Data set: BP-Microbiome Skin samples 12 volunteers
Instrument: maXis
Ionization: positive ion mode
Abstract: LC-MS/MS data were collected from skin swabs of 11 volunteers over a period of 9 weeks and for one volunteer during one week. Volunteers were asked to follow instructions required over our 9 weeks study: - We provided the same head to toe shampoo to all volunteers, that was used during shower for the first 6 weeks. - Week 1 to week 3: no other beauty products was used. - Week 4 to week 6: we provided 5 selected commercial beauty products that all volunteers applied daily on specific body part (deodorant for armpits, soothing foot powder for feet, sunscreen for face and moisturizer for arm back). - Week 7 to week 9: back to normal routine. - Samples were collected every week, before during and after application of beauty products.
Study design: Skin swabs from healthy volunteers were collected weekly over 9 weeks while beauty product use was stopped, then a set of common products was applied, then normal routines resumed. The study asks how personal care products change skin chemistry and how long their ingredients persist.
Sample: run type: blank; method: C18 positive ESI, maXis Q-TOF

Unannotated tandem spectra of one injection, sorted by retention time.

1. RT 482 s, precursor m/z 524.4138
133.086 38
140.067 34
179.115 39
243.892 48
283.174 48
311.155 34
337.821 35
435.188 32
507.385 34
524.413 100

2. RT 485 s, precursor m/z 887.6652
101.096 35
115.113 64
117.088 33
173.152 100
175.133 37
231.194 46
233.177 33
289.257 49
307.306 42
887.658 35

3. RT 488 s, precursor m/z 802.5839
104.076 65
135.105 83
216.105 68
267.924 86
293.974 85
301.213 61
306.254 61
347.765 100
735.813 65
737.511 64

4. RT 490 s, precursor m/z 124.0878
84.055 28
124.087 100

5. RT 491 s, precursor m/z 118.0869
100.107 8
118.087 100

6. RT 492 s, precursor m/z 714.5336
111.115 34
117.101 28
226.966 27
325.228 31
343.334 28
441.656 28
560.990 30
584.803 29
669.637 27
714.533 100

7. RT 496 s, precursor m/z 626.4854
133.093 26
177.109 19
183.209 19
239.143 25
440.203 16
482.918 15
541.768 16
610.497 16
624.533 30
626.486 100

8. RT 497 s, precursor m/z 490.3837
90.978 32
115.112 100
117.092 60
173.155 67
175.131 36
175.160 32
214.155 48
243.172 39
256.188 25
301.224 26

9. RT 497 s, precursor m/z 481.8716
101.093 56
115.110 32
117.090 100
173.152 51
174.146 26
175.132 26
231.200 27
252.192 28
252.883 28
328.272 33

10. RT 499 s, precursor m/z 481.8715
81.033 18
115.112 100
117.092 29
157.120 17
173.155 40
174.153 24
175.134 19
176.132 16
185.132 17
233.173 22

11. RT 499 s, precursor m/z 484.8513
89.059 25
115.111 69
117.091 41
173.155 100
174.152 36
175.136 36
214.158 22
233.173 24
244.843 22
272.696 26

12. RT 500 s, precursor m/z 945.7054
101.094 22
115.110 57
117.092 42
173.152 100
226.945 30
231.200 42
233.192 21
567.658 21
943.694 27
943.991 37

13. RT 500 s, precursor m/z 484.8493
115.111 52
138.116 68
175.130 100
176.140 54
186.881 56
190.897 54
214.160 57
231.198 84
262.208 58
319.745 50

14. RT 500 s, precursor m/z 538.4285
184.883 32
279.195 36
282.276 28
283.185 35
299.295 28
389.944 30
426.333 28
512.312 40
522.445 34
538.424 100

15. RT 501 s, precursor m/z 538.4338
85.104 48
89.061 66
133.088 48
167.062 46
177.125 44
184.883 70
195.120 45
386.208 51
521.455 66
538.428 100

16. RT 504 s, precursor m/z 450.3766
89.060 47
133.088 33
173.150 39
195.117 84
200.876 39
381.336 34
405.351 100
406.357 66
433.365 65
450.380 40

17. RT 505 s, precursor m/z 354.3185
98.087 37
109.102 40
158.961 72
194.135 57
242.856 39
288.850 50
300.803 34
331.299 56
350.305 49
354.314 100

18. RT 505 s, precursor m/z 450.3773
89.057 29
161.084 38
233.086 30
240.908 28
272.975 36
379.332 27
405.360 100
427.196 28
433.358 29
450.377 36

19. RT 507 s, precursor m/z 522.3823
101.101 38
115.111 76
117.089 60
137.109 38
173.154 100
174.156 37
177.123 37
310.188 39
381.334 61
511.414 40

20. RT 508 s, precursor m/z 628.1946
147.074 32
223.065 38
225.039 41
227.026 30
285.005 100
355.074 63
371.104 33
372.098 29
445.139 32
584.824 34

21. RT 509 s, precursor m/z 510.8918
115.112 100
117.091 83
173.051 52
173.154 57
176.137 46
214.157 58
231.198 65
243.169 47
291.215 46
298.735 50

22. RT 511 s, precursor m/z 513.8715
81.031 25
115.112 70
117.090 77
173.155 100
174.159 38
175.132 37
185.134 25
214.159 32
231.196 68
233.176 26

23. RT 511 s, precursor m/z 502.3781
99.080 32
117.092 100
145.120 34
162.903 28
173.153 59
175.135 26
184.967 23
190.911 38
233.165 26
499.384 22

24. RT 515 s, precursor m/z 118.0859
117.954 54
118.086 100
118.151 11
118.231 10

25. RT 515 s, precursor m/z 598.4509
82.947 52
101.096 56
157.154 52
158.964 54
206.137 56
350.273 52
419.910 46
439.732 43
530.711 56
598.448 100

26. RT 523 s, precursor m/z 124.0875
84.656 17
124.088 100

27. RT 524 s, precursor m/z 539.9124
101.098 16
115.111 83
117.091 71
173.153 100
175.131 27
214.154 23
231.196 21
289.238 19
291.220 17
298.738 18

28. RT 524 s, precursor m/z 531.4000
101.096 42
115.075 43
115.112 49
117.093 92
173.155 39
175.133 100
203.160 42
226.958 45
292.221 49
350.871 43

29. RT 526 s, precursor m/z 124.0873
123.095 17
123.967 13
124.037 20
124.087 100
124.128 17

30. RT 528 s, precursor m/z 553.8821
101.096 65
115.111 44
116.116 38
117.092 86
173.152 43
185.135 57
214.154 64
272.193 92
542.383 39
553.889 100

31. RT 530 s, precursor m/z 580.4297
115.113 100
117.091 81
173.156 74
175.134 41
243.175 52
269.726 54
301.720 45
427.293 41
568.944 48
569.424 38

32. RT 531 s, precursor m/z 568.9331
101.100 60
115.113 65
117.091 52
133.086 53
166.097 54
173.156 100
175.133 61
231.197 66
243.181 52
400.802 54

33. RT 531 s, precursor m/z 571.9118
115.112 100
116.117 33
117.091 81
173.155 94
181.949 34
214.157 33
233.176 35
255.161 35
539.974 35
564.078 34

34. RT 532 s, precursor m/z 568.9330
115.113 93
117.089 37
118.084 22
173.153 100
231.193 66
232.193 20
233.174 35
269.726 20
291.211 20
350.276 21

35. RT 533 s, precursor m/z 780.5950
175.130 83
181.957 65
226.945 67
255.222 97
272.197 76
349.275 75
642.473 65
699.938 100
715.565 71
780.590 82

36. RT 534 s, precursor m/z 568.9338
101.094 17
115.112 90
117.091 53
173.154 100
175.133 27
214.153 26
233.175 17
289.239 20
291.214 16
298.739 19

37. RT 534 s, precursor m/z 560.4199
101.098 47
115.112 49
117.093 100
118.099 47
173.155 65
175.132 88
226.949 48
233.170 72
392.764 47
447.714 52

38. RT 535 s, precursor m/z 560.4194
90.976 54
108.085 75
115.077 61
115.113 78
117.091 61
173.113 42
173.152 100
175.136 85
200.863 43
233.027 53

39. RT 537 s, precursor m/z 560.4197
101.097 42
117.091 100
203.171 43
231.200 48
233.174 56
315.292 36
349.257 38
380.882 36
491.166 39
491.814 38

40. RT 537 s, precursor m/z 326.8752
92.985 50
158.967 100
192.880 59
193.953 56
222.116 38
267.092 36
269.926 42
279.912 44
281.898 45
325.225 39

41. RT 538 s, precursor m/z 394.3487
158.966 17
168.040 28
226.954 17
268.162 24
284.813 19
290.274 18
322.252 19
340.871 18
349.202 18
394.345 100

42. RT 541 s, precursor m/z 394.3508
87.978 28
101.060 45
158.966 32
179.102 40
184.888 30
185.890 29
206.917 31
243.926 35
322.250 65
394.347 100

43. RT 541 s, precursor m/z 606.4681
115.113 98
117.090 77
173.152 100
214.153 86
231.194 70
269.720 74
301.231 49
388.779 47
405.321 47
598.463 61

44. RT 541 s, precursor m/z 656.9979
80.948 45
115.111 51
118.097 46
158.816 43
264.179 47
287.210 44
290.718 41
293.201 43
309.278 100
359.752 41

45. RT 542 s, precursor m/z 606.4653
101.095 58
115.112 100
173.154 92
175.135 49
214.154 72
243.178 68
272.203 51
598.448 44
600.437 65
606.469 63

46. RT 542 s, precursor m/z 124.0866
123.088 8
123.964 10
124.037 14
124.087 100

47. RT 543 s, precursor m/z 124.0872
123.087 13
123.962 12
124.038 21
124.088 100

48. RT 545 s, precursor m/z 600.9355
115.112 100
117.092 69
159.139 21
173.152 79
174.155 24
175.131 44
185.134 24
231.195 27
233.174 25
241.199 22

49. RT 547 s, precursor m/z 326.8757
80.951 42
90.976 87
134.003 43
158.960 56
175.955 39
204.099 49
254.911 40
269.155 46
281.903 100
303.911 40

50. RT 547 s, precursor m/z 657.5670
153.131 46
190.905 43
204.164 51
213.181 42
265.253 61
339.284 100
417.310 45
475.338 44
492.709 44
610.433 57

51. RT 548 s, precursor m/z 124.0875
123.094 15
123.940 18
123.960 8
124.033 12
124.088 100

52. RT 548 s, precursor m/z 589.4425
99.076 49
115.112 75
117.091 98
133.084 45
158.969 55
172.891 55
173.152 100
214.154 54
233.174 48
426.789 50

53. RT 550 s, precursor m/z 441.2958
107.965 74
210.917 100
216.970 97
272.132 80
277.017 86
315.159 83
340.713 73
399.224 71
418.818 77
439.366 74

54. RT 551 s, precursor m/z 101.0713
76.935 100

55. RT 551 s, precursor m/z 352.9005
80.948 100
90.976 35
162.905 54
216.930 52
218.928 51
220.838 32
242.841 41
286.843 46
287.868 49
308.922 44

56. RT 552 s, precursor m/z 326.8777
90.976 44
158.967 92
202.857 52
206.886 52
232.901 52
243.892 100
279.908 52
287.891 67
302.921 66
325.107 44

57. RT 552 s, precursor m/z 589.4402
117.090 73
173.151 96
184.903 49
231.196 59
233.174 100
265.846 51
288.182 57
291.213 72
300.886 69
543.802 66

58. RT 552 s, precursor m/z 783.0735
159.133 60
173.155 61
175.133 63
243.185 63
256.238 78
270.220 100
298.738 62
485.338 56
493.089 79
781.094 82

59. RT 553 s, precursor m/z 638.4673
115.112 87
117.093 68
173.156 100
269.722 63
272.194 48
308.754 35
330.755 50
339.289 47
635.481 57
635.980 44

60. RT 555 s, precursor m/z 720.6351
115.079 24
145.103 24
159.137 22
227.195 52
255.232 100
269.247 49
283.258 71
296.258 26
718.280 23
720.635 41

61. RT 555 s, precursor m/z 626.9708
76.076 35
173.151 100
174.174 38
181.951 39
185.143 39
193.153 38
200.972 32
234.183 33
243.185 37
269.716 40

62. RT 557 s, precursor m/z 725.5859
226.962 61
234.177 50
255.232 100
640.940 73
686.532 48
712.526 50
721.659 49
722.608 65
723.622 63
725.590 69

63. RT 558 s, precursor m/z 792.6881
117.090 87
148.943 71
283.259 100
311.292 75
312.299 92
361.178 55
628.626 53
748.616 59
790.678 60
792.691 83

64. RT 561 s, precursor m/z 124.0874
123.096 11
123.965 11
124.040 9
124.089 100

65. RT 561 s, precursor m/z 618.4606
115.116 100
117.091 76
175.136 69
216.917 61
226.993 64
304.851 39
340.831 52
349.255 43
407.304 44
512.128 43

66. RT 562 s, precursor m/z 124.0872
108.058 11
124.088 100

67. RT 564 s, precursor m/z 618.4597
89.065 61
115.110 90
117.091 100
146.111 69
175.142 60
184.884 52
216.915 54
422.983 55
560.454 61
616.435 55

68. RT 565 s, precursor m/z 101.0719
100.086 17
101.073 100

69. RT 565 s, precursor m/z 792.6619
184.894 29
213.184 37
253.211 38
281.244 97
283.267 49
309.282 63
311.301 33
381.931 36
747.547 30
792.668 100

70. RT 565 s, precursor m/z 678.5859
101.059 33
190.900 29
223.098 31
227.203 100
228.203 39
255.235 91
268.865 28
340.882 29
453.305 28
678.592 56

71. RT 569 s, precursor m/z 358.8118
87.976 59
96.921 44
106.034 53
163.098 16
184.885 35
190.901 100
208.919 45
244.843 28
303.155 29
329.837 50

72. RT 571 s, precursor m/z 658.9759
81.032 53
115.114 65
117.092 81
173.152 100
175.132 51
216.926 61
233.168 58
284.827 47
299.240 67
346.787 52

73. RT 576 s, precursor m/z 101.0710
101.073 100

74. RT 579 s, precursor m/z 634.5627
226.957 37
227.200 51
255.230 78
284.266 39
296.861 55
297.859 38
313.308 37
568.743 41
626.978 44
634.566 100

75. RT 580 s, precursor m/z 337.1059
145.123 93
167.914 100
168.032 80
190.916 93
194.964 10
200.857 41
208.912 76
212.899 49
302.799 71

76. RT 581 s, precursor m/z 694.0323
115.112 66
173.153 87
243.175 54
255.235 100
269.720 51
424.918 55
567.331 54
685.005 61
691.445 50
694.026 67

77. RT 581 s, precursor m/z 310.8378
82.943 43
107.969 100
226.888 44
237.109 41
242.844 36
242.924 32
245.151 36
252.883 49
309.133 74
309.239 38

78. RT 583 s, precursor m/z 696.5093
115.112 91
173.152 100
214.152 42
226.951 34
233.173 35
272.197 35
298.746 34
299.244 41
694.031 64
696.511 68

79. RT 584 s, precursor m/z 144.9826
103.956 23
121.966 100
123.966 10
131.960 16
144.981 64

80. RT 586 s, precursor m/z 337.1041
90.979 70
101.056 71
139.115 90
184.888 60
185.890 100
293.166 48
319.250 52

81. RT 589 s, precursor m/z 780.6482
186.126 55
227.201 88
255.232 77
269.249 75
372.179 40
478.741 54
696.004 65
698.471 44
699.492 96
780.658 100

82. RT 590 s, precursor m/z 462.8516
90.976 44
108.089 67
117.097 63
141.163 48
158.965 94
196.991 48
200.863 90
226.956 100
285.874 48
342.249 46

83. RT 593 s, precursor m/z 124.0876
95.109 2
124.087 100

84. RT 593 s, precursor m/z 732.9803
226.952 26
294.939 26
441.297 17
512.582 17
534.110 24
695.469 17
698.485 74
698.985 100
699.492 54
707.966 19

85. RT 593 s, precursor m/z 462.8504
127.150 36
149.137 29
158.962 45
158.986 34
183.217 29
200.953 34
205.108 26
226.949 100
258.922 28
326.875 41

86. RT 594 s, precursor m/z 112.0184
97.008 83
98.004 83
100.008 69
106.016 100

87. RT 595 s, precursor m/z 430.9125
90.975 16
158.963 35
159.968 9
204.104 9
226.952 100
227.956 9
243.842 10
362.922 9
365.103 9
428.322 10

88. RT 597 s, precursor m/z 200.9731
99.966 32
114.956 32
125.962 27
141.934 60
143.958 29
155.980 30
177.954 100
184.986 39
193.004 30
200.971 67

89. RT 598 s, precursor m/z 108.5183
87.004 11
88.022 33
89.009 20
96.009 11
97.009 12
97.031 17
98.014 100
100.014 16
100.034 13
107.016 25

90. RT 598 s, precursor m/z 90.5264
77.930 6
79.001 10
79.019 44
80.036 7
87.930 5
88.023 100
89.024 10

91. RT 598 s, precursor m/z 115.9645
99.575 12
104.507 62
105.509 46
115.963 100

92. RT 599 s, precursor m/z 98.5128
77.999 15
79.017 27
80.996 6
87.004 92
88.007 9
88.023 66
91.028 7
95.014 7
96.010 100
97.009 26

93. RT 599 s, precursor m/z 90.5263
79.019 45
87.006 12
88.024 100
88.056 9

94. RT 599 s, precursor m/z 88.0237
86.007 39
88.024 100

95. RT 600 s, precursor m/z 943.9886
304.767 16
453.659 31
491.395 21
542.531 22
713.604 16
743.972 22
791.995 15
879.433 17
940.611 25
943.993 100

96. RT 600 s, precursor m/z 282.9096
172.863 26
190.870 27
200.867 35
218.867 52
231.900 78
241.881 32
249.911 34
254.888 26
259.894 100
261.895 30
